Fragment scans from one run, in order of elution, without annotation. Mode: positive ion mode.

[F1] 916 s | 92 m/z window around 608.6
peakList:
  648.347: 235
  647.336: 602
  625.340: 264
  624.302: 436
  623.293: 999
  603.309: 511
  575.279: 238
  558.708: 234
  355.069: 379
  288.920: 347

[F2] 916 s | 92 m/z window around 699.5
peakList:
  739.490: 160
  738.506: 260
  737.499: 999
  735.483: 671
  691.357: 149
  679.452: 159
  664.431: 303
  663.424: 763
  600.697: 241
  288.925: 207

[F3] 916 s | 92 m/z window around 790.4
peakList:
  751.464: 518
  699.050: 999
  654.648: 483
  643.577: 479
  623.734: 472
  616.759: 678
  608.695: 466
  574.811: 453
  558.704: 447
  288.923: 569

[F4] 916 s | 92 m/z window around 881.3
peakList:
  853.459: 932
  770.808: 886
  740.952: 869
  729.300: 776
  694.515: 757
  680.676: 749
  680.613: 749
  680.555: 999
  558.724: 905
  288.916: 841

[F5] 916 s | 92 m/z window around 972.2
peakList:
  919.714: 778
  858.604: 751
  854.509: 999
  814.960: 732
  809.499: 810
  744.521: 699
  579.734: 754
  288.920: 992
  226.952: 899
  216.918: 774

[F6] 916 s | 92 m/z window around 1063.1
peakList:
  946.435: 762
  937.431: 759
  881.478: 736
  765.501: 755
  752.509: 748
  725.605: 801
  708.584: 726
  530.768: 685
  226.950: 999
  218.918: 935

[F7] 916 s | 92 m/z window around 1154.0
peakList:
  1111.380: 780
  961.484: 645
  954.532: 803
  952.413: 642
  930.744: 714
  879.786: 694
  876.519: 693
  226.950: 999
  216.921: 842
  158.963: 754

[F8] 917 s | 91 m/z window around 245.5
peakList:
  289.151: 999
  281.244: 182
  271.954: 237
  269.954: 293
  267.169: 823
  255.227: 211
  235.165: 242
  223.985: 225
  223.060: 284
  182.958: 233

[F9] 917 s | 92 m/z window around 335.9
peakList:
  337.231: 999
  329.246: 457
  326.217: 484
  321.236: 523
  319.221: 830
  301.137: 681
  297.241: 353
  297.077: 696
  281.048: 967
  267.169: 363

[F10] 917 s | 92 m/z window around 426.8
peakList:
  445.113: 380
  430.882: 389
  421.323: 511
  420.302: 629
  419.240: 389
  406.323: 431
  401.229: 650
  399.346: 346
  394.324: 921
  394.257: 999

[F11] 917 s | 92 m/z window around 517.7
peakList:
  542.119: 393
  538.300: 481
  537.167: 369
  517.364: 395
  509.380: 392
  508.380: 662
  490.343: 374
  489.189: 373
  488.771: 426
  288.919: 999

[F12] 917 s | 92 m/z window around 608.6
peakList:
  648.346: 555
  647.337: 999
  633.148: 482
  623.306: 876
  619.294: 463
  604.312: 654
  589.355: 775
  524.808: 463
  355.068: 501
  288.920: 671

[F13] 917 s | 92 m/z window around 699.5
peakList:
  738.496: 257
  737.497: 742
  736.483: 411
  735.481: 906
  692.363: 257
  691.366: 284
  691.333: 248
  664.428: 530
  663.423: 999
  288.919: 519

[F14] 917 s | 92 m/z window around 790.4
peakList:
  779.425: 643
  754.391: 570
  720.889: 557
  671.531: 717
  602.768: 736
  592.710: 758
  584.741: 585
  552.575: 569
  504.863: 621
  288.916: 999

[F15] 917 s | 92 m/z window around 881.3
peakList:
  922.002: 999
  740.515: 618
  722.938: 549
  705.639: 542
  694.761: 538
  685.600: 535
  677.048: 590
  671.605: 647
  584.814: 549
  226.950: 820

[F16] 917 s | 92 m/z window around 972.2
peakList:
  958.883: 821
  844.921: 694
  758.543: 658
  746.381: 652
  681.752: 831
  681.045: 623
  662.655: 615
  621.620: 794
  608.847: 687
  226.950: 999

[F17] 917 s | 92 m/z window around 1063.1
peakList:
  922.746: 999
  872.344: 747
  843.472: 661
  821.828: 653
  733.557: 685
  730.646: 684
  706.672: 673
  636.927: 766
  226.947: 950
  216.922: 745

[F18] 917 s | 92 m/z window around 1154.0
peakList:
  958.313: 495
  939.617: 490
  881.568: 475
  836.354: 463
  826.506: 460
  799.623: 603
  759.845: 637
  698.770: 517
  536.774: 535
  226.946: 999

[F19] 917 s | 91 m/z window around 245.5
peakList:
  289.150: 999
  279.158: 326
  271.953: 376
  269.955: 426
  267.170: 775
  257.207: 360
  255.228: 382
  223.986: 317
  223.062: 394
  182.958: 373

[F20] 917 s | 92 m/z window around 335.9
peakList:
  356.294: 328
  337.231: 942
  329.247: 398
  327.074: 309
  321.236: 539
  319.220: 779
  301.137: 559
  297.239: 364
  297.079: 561
  281.048: 999

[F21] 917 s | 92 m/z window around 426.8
peakList:
  457.369: 422
  430.885: 288
  421.318: 436
  420.303: 999
  419.238: 283
  406.324: 697
  401.227: 606
  394.322: 670
  394.253: 780
  385.226: 342

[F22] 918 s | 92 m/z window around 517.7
peakList:
  563.348: 321
  561.325: 377
  559.285: 424
  545.330: 353
  541.111: 306
  509.376: 315
  508.377: 388
  429.854: 314
  350.894: 306
  288.917: 999

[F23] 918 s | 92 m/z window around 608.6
peakList:
  648.351: 432
  647.342: 999
  623.279: 460
  611.382: 408
  603.311: 732
  582.267: 410
  575.272: 477
  355.071: 647
  288.914: 555
  226.947: 401

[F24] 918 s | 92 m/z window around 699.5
peakList:
  738.508: 341
  737.490: 442
  736.480: 451
  735.485: 932
  691.363: 387
  664.426: 253
  663.430: 999
  592.689: 232
  552.740: 237
  288.919: 397

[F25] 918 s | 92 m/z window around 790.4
peakList:
  812.523: 530
  809.530: 999
  786.439: 521
  779.505: 721
  761.866: 570
  750.494: 877
  739.936: 618
  497.128: 576
  428.864: 556
  288.921: 647

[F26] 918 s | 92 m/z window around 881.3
peakList:
  988.944: 716
  820.670: 653
  736.874: 619
  721.595: 714
  713.454: 676
  695.584: 935
  668.704: 785
  617.756: 818
  608.641: 999
  598.661: 743

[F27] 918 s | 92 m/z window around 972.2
peakList:
  982.698: 694
  944.711: 638
  790.529: 778
  779.940: 619
  773.592: 616
  697.886: 731
  658.914: 639
  568.677: 660
  288.916: 844
  226.946: 999

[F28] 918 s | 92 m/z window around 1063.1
peakList:
  866.778: 823
  848.442: 747
  847.499: 679
  815.717: 799
  794.829: 722
  772.665: 842
  762.591: 901
  754.906: 832
  418.873: 668
  226.950: 999

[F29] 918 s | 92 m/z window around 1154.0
peakList:
  1036.579: 772
  1021.482: 766
  924.459: 850
  900.449: 799
  832.588: 999
  790.580: 749
  764.546: 810
  706.721: 850
  688.642: 874
  226.949: 921

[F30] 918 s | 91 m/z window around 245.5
peakList:
  289.150: 999
  279.156: 679
  271.952: 520
  269.955: 521
  267.170: 828
  257.208: 531
  255.227: 527
  223.061: 733
  217.102: 561
  149.021: 723

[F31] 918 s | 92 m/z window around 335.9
peakList:
  356.291: 277
  337.231: 894
  335.211: 265
  329.246: 448
  321.235: 658
  319.221: 907
  301.137: 660
  297.237: 368
  297.079: 779
  281.047: 999

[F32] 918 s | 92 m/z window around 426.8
peakList:
  457.369: 365
  421.312: 538
  420.306: 999
  419.240: 373
  406.325: 553
  401.230: 496
  394.326: 578
  394.252: 520
  385.222: 374
  288.918: 317

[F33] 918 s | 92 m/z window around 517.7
peakList:
  559.289: 619
  547.343: 419
  545.328: 690
  541.118: 496
  529.298: 435
  517.355: 633
  509.373: 561
  508.380: 838
  350.894: 438
  288.919: 999

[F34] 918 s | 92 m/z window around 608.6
peakList:
  647.344: 564
  633.154: 565
  623.295: 537
  610.192: 474
  603.307: 999
  581.330: 361
  577.126: 696
  575.278: 426
  420.892: 365
  355.072: 450

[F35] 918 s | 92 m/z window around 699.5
peakList:
  738.497: 313
  737.488: 745
  736.480: 549
  735.490: 999
  719.386: 262
  691.360: 367
  664.442: 261
  663.457: 322
  663.418: 538
  288.920: 350

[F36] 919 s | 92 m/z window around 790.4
peakList:
  811.514: 807
  809.534: 921
  792.450: 683
  776.378: 677
  763.171: 895
  570.689: 999
  478.754: 679
  468.739: 759
  420.882: 885
  288.920: 963

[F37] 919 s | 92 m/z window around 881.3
peakList:
  922.003: 999
  767.495: 529
  765.927: 705
  754.591: 525
  676.742: 497
  615.321: 526
  582.749: 512
  502.758: 571
  288.921: 758
  226.950: 687

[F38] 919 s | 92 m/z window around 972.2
peakList:
  877.288: 687
  858.427: 679
  846.552: 675
  823.595: 665
  805.974: 804
  789.614: 797
  688.688: 744
  288.916: 999
  226.946: 678
  158.965: 699

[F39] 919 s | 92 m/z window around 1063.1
peakList:
  977.429: 540
  880.527: 513
  872.486: 794
  824.599: 661
  816.536: 549
  814.678: 658
  784.417: 753
  226.948: 999
  216.922: 592
  158.962: 519

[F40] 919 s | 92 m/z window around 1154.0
peakList:
  1052.440: 558
  1004.401: 545
  760.636: 653
  755.522: 828
  750.560: 560
  684.807: 619
  682.694: 787
  288.918: 658
  226.946: 999
  216.919: 821

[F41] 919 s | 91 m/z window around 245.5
peakList:
  289.151: 999
  281.242: 572
  279.158: 640
  271.952: 506
  269.954: 638
  267.170: 850
  255.228: 687
  223.985: 612
  223.062: 764
  182.959: 642

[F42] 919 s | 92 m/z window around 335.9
peakList:
  356.291: 350
  337.231: 999
  335.215: 310
  329.249: 496
  321.236: 660
  319.221: 985
  301.137: 639
  297.240: 387
  297.078: 634
  281.048: 966

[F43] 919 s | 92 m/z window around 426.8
peakList:
  457.370: 622
  430.880: 432
  421.314: 594
  420.304: 999
  419.238: 454
  406.325: 596
  401.226: 703
  394.325: 571
  394.253: 558
  387.244: 506

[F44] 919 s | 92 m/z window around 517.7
peakList:
  564.257: 434
  559.287: 524
  547.228: 488
  541.117: 455
  508.381: 722
  508.172: 461
  487.133: 441
  483.152: 430
  288.921: 999
  281.049: 478

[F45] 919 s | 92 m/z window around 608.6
peakList:
  647.339: 779
  623.297: 611
  603.314: 999
  599.122: 413
  578.131: 729
  577.131: 956
  575.282: 395
  424.893: 383
  355.064: 630
  288.919: 523

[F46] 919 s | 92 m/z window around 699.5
peakList:
  738.499: 386
  737.491: 771
  735.499: 459
  735.478: 999
  691.364: 507
  679.461: 518
  664.326: 468
  663.431: 541
  540.695: 449
  288.920: 559

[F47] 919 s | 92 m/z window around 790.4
peakList:
  810.526: 999
  809.518: 709
  807.479: 551
  803.433: 576
  779.473: 644
  713.029: 592
  677.529: 625
  633.718: 558
  476.943: 565
  226.945: 832

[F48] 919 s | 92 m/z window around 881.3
peakList:
  829.102: 736
  810.856: 728
  792.561: 999
  788.699: 797
  706.652: 755
  694.667: 748
  659.730: 948
  647.601: 795
  278.893: 877
  216.920: 753

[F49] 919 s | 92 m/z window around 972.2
peakList:
  832.441: 999
  810.601: 609
  780.626: 598
  719.703: 656
  700.703: 755
  608.696: 754
  572.747: 609
  288.920: 811
  226.949: 766
  216.918: 855

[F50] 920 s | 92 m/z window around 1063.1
peakList:
  1073.639: 595
  932.704: 666
  906.593: 657
  844.490: 634
  815.534: 622
  804.634: 687
  731.673: 590
  729.642: 654
  226.952: 946
  216.922: 999

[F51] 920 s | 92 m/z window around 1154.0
peakList:
  1177.615: 691
  877.359: 671
  874.417: 744
  864.455: 999
  823.398: 650
  769.556: 768
  757.628: 623
  733.670: 955
  288.937: 684
  226.949: 775

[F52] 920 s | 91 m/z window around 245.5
peakList:
  289.149: 889
  279.156: 750
  271.954: 526
  269.956: 552
  267.168: 700
  255.229: 803
  223.060: 999
  217.102: 572
  182.959: 650
  149.020: 635

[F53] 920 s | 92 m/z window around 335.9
peakList:
  337.230: 773
  335.213: 260
  329.249: 338
  327.075: 250
  321.236: 462
  319.220: 810
  301.137: 594
  297.240: 338
  297.078: 596
  281.048: 999

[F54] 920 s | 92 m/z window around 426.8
peakList:
  421.313: 446
  420.304: 999
  420.262: 308
  419.241: 418
  406.327: 577
  401.231: 581
  394.325: 537
  394.251: 410
  387.253: 278
  288.919: 270

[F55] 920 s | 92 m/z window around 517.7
peakList:
  563.247: 415
  519.141: 357
  509.384: 444
  508.389: 574
  503.096: 327
  495.309: 422
  494.309: 999
  350.886: 375
  288.920: 653
  281.049: 342

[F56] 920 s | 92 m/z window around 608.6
peakList:
  647.338: 599
  624.301: 247
  623.297: 421
  611.179: 236
  609.286: 267
  603.315: 523
  577.131: 999
  357.069: 241
  355.070: 384
  288.920: 372

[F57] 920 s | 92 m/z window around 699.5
peakList:
  737.497: 999
  736.478: 429
  735.489: 785
  691.353: 571
  663.422: 407
  627.097: 428
  577.654: 395
  521.773: 406
  493.125: 497
  288.919: 781

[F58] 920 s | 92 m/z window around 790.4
peakList:
  810.536: 787
  809.519: 913
  808.497: 456
  795.539: 805
  753.531: 832
  648.998: 454
  635.705: 629
  288.920: 999
  226.950: 591
  216.918: 552

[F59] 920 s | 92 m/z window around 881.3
peakList:
  791.019: 920
  764.698: 581
  750.804: 640
  725.674: 566
  696.650: 555
  668.590: 544
  632.717: 999
  599.073: 686
  542.694: 544
  288.920: 874

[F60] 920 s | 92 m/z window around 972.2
peakList:
  873.166: 612
  854.887: 605
  838.425: 999
  832.586: 597
  827.908: 596
  775.576: 640
  717.560: 647
  636.706: 639
  226.958: 999
  216.920: 980

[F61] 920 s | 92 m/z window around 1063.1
peakList:
  1093.297: 614
  818.443: 590
  762.557: 598
  707.544: 576
  598.585: 757
  456.773: 661
  288.920: 771
  226.947: 976
  216.921: 999
  158.959: 676

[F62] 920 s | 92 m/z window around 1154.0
peakList:
  933.948: 647
  929.808: 727
  914.527: 761
  902.538: 716
  889.464: 632
  884.809: 709
  821.479: 683
  226.946: 778
  216.919: 992
  158.964: 999

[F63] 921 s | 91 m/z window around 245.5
peakList:
  289.151: 931
  279.156: 976
  271.953: 621
  267.169: 765
  255.229: 795
  223.985: 761
  223.061: 999
  217.104: 714
  182.959: 775
  149.020: 850

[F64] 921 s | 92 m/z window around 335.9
peakList:
  337.230: 999
  335.214: 341
  329.247: 464
  321.237: 601
  319.220: 998
  305.241: 286
  301.138: 709
  297.237: 436
  297.080: 715
  281.048: 994

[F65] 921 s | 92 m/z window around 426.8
peakList:
  432.885: 267
  430.886: 286
  421.314: 363
  420.303: 999
  419.241: 325
  406.326: 509
  401.230: 531
  394.321: 342
  394.257: 281
  387.248: 280

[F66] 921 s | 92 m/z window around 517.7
peakList:
  563.241: 394
  559.285: 288
  533.361: 338
  510.290: 262
  508.379: 535
  501.297: 311
  495.310: 280
  494.306: 999
  489.329: 266
  288.920: 526

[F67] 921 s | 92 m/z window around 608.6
peakList:
  648.337: 733
  647.333: 995
  623.301: 705
  619.313: 651
  615.157: 636
  603.307: 600
  577.123: 999
  575.277: 904
  355.070: 610
  288.916: 695

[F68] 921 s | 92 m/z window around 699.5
peakList:
  737.492: 999
  736.476: 565
  735.471: 529
  691.362: 591
  683.377: 373
  674.994: 463
  663.415: 490
  663.333: 520
  597.844: 378
  288.918: 865

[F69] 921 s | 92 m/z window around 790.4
peakList:
  809.533: 999
  809.504: 490
  795.525: 528
  777.394: 626
  701.072: 515
  675.570: 506
  636.687: 680
  600.943: 514
  528.772: 482
  288.918: 471

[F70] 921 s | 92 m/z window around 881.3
peakList:
  758.527: 885
  722.491: 863
  710.648: 999
  633.766: 708
  604.660: 856
  596.804: 850
  518.735: 945
  288.917: 751
  226.949: 785
  216.919: 729

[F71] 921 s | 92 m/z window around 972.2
peakList:
  820.590: 520
  817.389: 445
  781.625: 580
  766.568: 670
  640.572: 547
  584.759: 522
  288.920: 999
  226.946: 990
  216.919: 636
  158.959: 576

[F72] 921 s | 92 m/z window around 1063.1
peakList:
  858.799: 865
  828.900: 765
  821.478: 762
  814.477: 843
  792.640: 790
  753.630: 811
  670.792: 918
  583.724: 999
  288.917: 854
  216.918: 761

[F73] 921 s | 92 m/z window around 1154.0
peakList:
  1151.503: 548
  961.520: 595
  956.787: 562
  880.242: 599
  875.398: 597
  794.531: 569
  781.492: 705
  760.401: 584
  226.947: 999
  216.925: 964

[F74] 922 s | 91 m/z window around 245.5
peakList:
  289.151: 746
  283.260: 662
  279.156: 722
  267.168: 738
  255.229: 939
  223.984: 690
  223.062: 999
  217.105: 626
  182.959: 777
  149.020: 817

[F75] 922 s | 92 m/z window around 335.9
peakList:
  369.239: 280
  337.230: 924
  335.214: 302
  329.246: 469
  321.236: 626
  319.220: 999
  301.137: 710
  297.238: 435
  297.079: 709
  281.047: 968

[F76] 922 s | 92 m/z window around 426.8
peakList:
  458.280: 222
  457.271: 999
  430.881: 179
  421.317: 166
  420.303: 349
  420.272: 197
  406.323: 351
  401.230: 214
  394.325: 190
  394.256: 210

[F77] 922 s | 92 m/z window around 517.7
peakList:
  563.239: 279
  541.121: 183
  533.365: 147
  531.377: 160
  508.378: 342
  501.303: 193
  495.309: 278
  494.308: 999
  489.335: 217
  288.916: 272

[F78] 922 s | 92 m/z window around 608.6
peakList:
  647.338: 681
  623.298: 524
  619.296: 391
  611.320: 406
  603.311: 999
  595.279: 322
  579.220: 309
  577.125: 394
  355.068: 497
  288.919: 482

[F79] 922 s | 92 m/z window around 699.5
peakList:
  737.497: 627
  735.485: 643
  735.386: 557
  692.355: 692
  691.359: 639
  663.405: 429
  663.345: 528
  558.647: 424
  385.873: 416
  288.918: 999

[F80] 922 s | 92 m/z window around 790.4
peakList:
  823.477: 667
  809.512: 881
  796.549: 612
  795.542: 930
  780.438: 649
  779.441: 562
  697.054: 511
  657.738: 517
  288.920: 985
  226.947: 999

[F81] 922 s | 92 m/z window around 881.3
peakList:
  755.904: 500
  734.718: 443
  730.555: 590
  720.547: 512
  685.615: 571
  608.699: 852
  584.636: 593
  288.918: 999
  226.947: 832
  158.959: 527

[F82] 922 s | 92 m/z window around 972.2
peakList:
  759.066: 578
  748.576: 638
  744.503: 573
  689.646: 796
  620.913: 523
  532.677: 538
  457.104: 548
  226.947: 999
  216.920: 670
  158.963: 559

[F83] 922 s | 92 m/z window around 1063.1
peakList:
  1076.632: 497
  914.562: 515
  905.576: 513
  887.558: 507
  873.508: 531
  864.629: 501
  840.831: 494
  760.426: 574
  226.949: 999
  216.919: 530

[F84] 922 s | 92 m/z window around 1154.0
peakList:
  1031.290: 552
  966.964: 475
  894.571: 571
  891.566: 513
  877.545: 509
  812.751: 544
  791.030: 483
  744.587: 521
  704.480: 709
  226.950: 999

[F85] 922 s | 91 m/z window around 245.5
peakList:
  289.149: 745
  283.261: 763
  279.156: 999
  267.168: 627
  255.228: 831
  223.986: 740
  223.061: 909
  217.103: 639
  182.958: 741
  149.020: 807

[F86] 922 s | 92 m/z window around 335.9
peakList:
  337.231: 999
  335.215: 391
  329.247: 475
  321.236: 703
  319.222: 895
  305.241: 354
  301.139: 675
  297.239: 351
  297.079: 795
  281.047: 983

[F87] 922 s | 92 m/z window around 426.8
peakList:
  473.245: 46
  459.280: 37
  458.277: 254
  457.274: 999
  452.317: 23
  435.291: 23
  420.304: 39
  406.322: 29
  401.226: 27
  317.194: 21

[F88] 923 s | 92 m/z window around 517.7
peakList:
  563.243: 187
  541.113: 156
  531.367: 288
  508.375: 322
  495.339: 357
  494.336: 999
  480.350: 637
  457.275: 224
  288.919: 240
  281.051: 152

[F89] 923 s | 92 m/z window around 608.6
peakList:
  647.341: 999
  633.151: 334
  623.305: 439
  619.306: 405
  609.269: 360
  604.312: 558
  603.308: 820
  577.122: 360
  355.069: 541
  288.917: 609

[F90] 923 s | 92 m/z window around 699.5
peakList:
  738.497: 638
  737.492: 999
  736.382: 552
  735.474: 573
  735.401: 637
  691.381: 988
  677.450: 550
  661.388: 523
  288.915: 559
  226.947: 796

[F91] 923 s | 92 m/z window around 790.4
peakList:
  810.513: 142
  809.519: 284
  797.546: 192
  796.537: 518
  795.534: 999
  740.912: 109
  674.639: 104
  574.736: 105
  288.918: 289
  226.949: 127

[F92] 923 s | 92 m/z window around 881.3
peakList:
  779.444: 751
  778.647: 387
  743.484: 568
  722.571: 420
  708.533: 416
  636.718: 394
  620.698: 411
  598.612: 594
  514.744: 433
  288.924: 999

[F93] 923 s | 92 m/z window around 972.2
peakList:
  958.768: 999
  836.705: 684
  824.670: 556
  814.630: 737
  672.541: 614
  642.641: 709
  418.869: 748
  288.917: 878
  226.954: 727
  216.917: 729

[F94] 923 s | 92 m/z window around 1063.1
peakList:
  889.446: 647
  846.342: 631
  838.479: 768
  785.567: 743
  733.549: 914
  676.586: 816
  457.280: 877
  288.919: 799
  226.943: 999
  216.917: 675

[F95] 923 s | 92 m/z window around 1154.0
peakList:
  1010.733: 615
  980.614: 545
  962.544: 539
  924.664: 999
  914.586: 760
  912.593: 584
  794.545: 545
  748.772: 529
  226.948: 553
  158.960: 732

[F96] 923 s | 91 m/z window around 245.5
peakList:
  289.149: 557
  283.261: 606
  279.156: 699
  267.167: 662
  257.208: 894
  255.228: 656
  223.062: 827
  205.082: 547
  182.959: 774
  149.020: 999

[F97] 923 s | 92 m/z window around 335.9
peakList:
  356.290: 300
  337.231: 999
  329.245: 378
  321.236: 608
  319.220: 967
  305.242: 337
  301.137: 595
  297.239: 369
  297.081: 580
  281.047: 950

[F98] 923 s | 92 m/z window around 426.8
peakList:
  473.247: 40
  459.278: 36
  458.277: 219
  457.274: 999
  452.316: 20

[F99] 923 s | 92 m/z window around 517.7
peakList:
  563.248: 121
  508.376: 176
  495.340: 221
  494.336: 814
  494.302: 177
  481.352: 208
  480.346: 999
  474.251: 137
  457.275: 156
  288.916: 120

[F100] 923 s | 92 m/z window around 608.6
peakList:
  648.336: 553
  647.337: 999
  623.288: 492
  619.301: 429
  607.302: 416
  603.310: 787
  575.271: 452
  501.112: 396
  355.066: 415
  288.918: 565

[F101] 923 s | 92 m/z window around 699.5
peakList:
  738.498: 386
  735.477: 399
  735.401: 344
  691.365: 839
  663.339: 600
  561.742: 409
  535.145: 328
  288.919: 999
  226.947: 336
  216.921: 321

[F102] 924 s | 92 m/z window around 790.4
peakList:
  809.504: 108
  797.542: 156
  796.542: 323
  795.539: 999
  678.603: 60
  426.696: 46
  418.879: 57
  414.868: 54
  288.915: 109
  226.950: 83

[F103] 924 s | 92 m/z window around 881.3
peakList:
  921.991: 549
  838.108: 589
  800.866: 576
  795.534: 574
  792.669: 573
  763.532: 562
  686.747: 592
  594.693: 551
  457.281: 580
  288.916: 999

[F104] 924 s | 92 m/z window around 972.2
peakList:
  878.625: 403
  800.725: 385
  798.471: 555
  790.566: 382
  754.647: 374
  657.505: 388
  652.648: 540
  288.917: 591
  226.947: 999
  216.919: 479

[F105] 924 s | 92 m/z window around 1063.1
peakList:
  882.878: 511
  880.921: 510
  871.623: 507
  838.831: 498
  817.593: 614
  771.941: 746
  685.971: 506
  226.950: 999
  218.914: 572
  216.917: 538

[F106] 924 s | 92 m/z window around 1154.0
peakList:
  1063.814: 751
  968.256: 876
  901.465: 999
  886.845: 686
  759.617: 846
  538.586: 772
  457.267: 930
  288.921: 739
  226.948: 675
  216.919: 961

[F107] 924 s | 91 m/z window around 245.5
peakList:
  283.259: 261
  281.245: 216
  279.156: 214
  275.219: 508
  267.169: 203
  257.208: 999
  255.228: 275
  223.985: 222
  223.059: 315
  182.958: 227

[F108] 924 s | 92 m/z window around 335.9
peakList:
  337.228: 999
  335.213: 379
  321.236: 598
  319.220: 971
  305.241: 390
  301.139: 717
  297.240: 330
  297.199: 377
  297.077: 639
  281.048: 927

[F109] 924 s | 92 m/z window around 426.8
peakList:
  473.247: 42
  459.281: 35
  458.277: 227
  457.274: 999
  452.319: 21
  435.290: 25

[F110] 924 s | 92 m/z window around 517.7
peakList:
  508.380: 162
  495.338: 222
  494.339: 999
  494.301: 125
  481.347: 216
  480.347: 603
  475.247: 106
  474.249: 87
  457.270: 136
  288.919: 120

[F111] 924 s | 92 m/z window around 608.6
peakList:
  649.340: 523
  648.336: 391
  647.335: 659
  619.297: 383
  603.312: 999
  577.124: 290
  575.278: 360
  551.731: 293
  288.919: 551
  226.950: 324

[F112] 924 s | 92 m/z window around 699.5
peakList:
  737.498: 836
  735.445: 462
  695.435: 449
  693.374: 586
  692.372: 672
  691.373: 999
  680.385: 530
  663.415: 489
  288.915: 747
  226.950: 551

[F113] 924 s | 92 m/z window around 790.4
peakList:
  810.516: 45
  809.512: 58
  797.545: 144
  796.561: 176
  796.535: 277
  795.534: 999
  779.418: 46
  644.581: 52
  584.711: 35
  288.920: 57

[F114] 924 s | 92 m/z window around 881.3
peakList:
  853.549: 768
  837.826: 797
  778.791: 768
  686.593: 787
  542.719: 729
  524.775: 717
  457.276: 722
  288.916: 893
  226.948: 999
  216.923: 774

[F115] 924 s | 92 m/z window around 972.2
peakList:
  893.823: 630
  870.656: 691
  856.755: 617
  834.628: 812
  764.884: 648
  756.878: 999
  734.912: 762
  624.737: 996
  226.945: 739
  216.919: 673

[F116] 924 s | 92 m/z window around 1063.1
peakList:
  1022.927: 569
  798.514: 653
  766.627: 517
  762.687: 491
  727.104: 480
  656.659: 524
  655.638: 569
  226.947: 999
  216.917: 731
  158.963: 549

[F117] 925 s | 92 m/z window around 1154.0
peakList:
  1135.596: 735
  990.515: 687
  976.835: 682
  866.455: 999
  865.462: 749
  710.740: 646
  669.630: 816
  226.949: 763
  216.921: 978
  158.964: 853

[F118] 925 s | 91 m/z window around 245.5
peakList:
  283.260: 274
  282.276: 230
  279.156: 147
  275.219: 386
  257.208: 999
  255.228: 182
  223.061: 208
  183.171: 175
  182.959: 159
  149.021: 155

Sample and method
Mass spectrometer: TripleTOF 6600
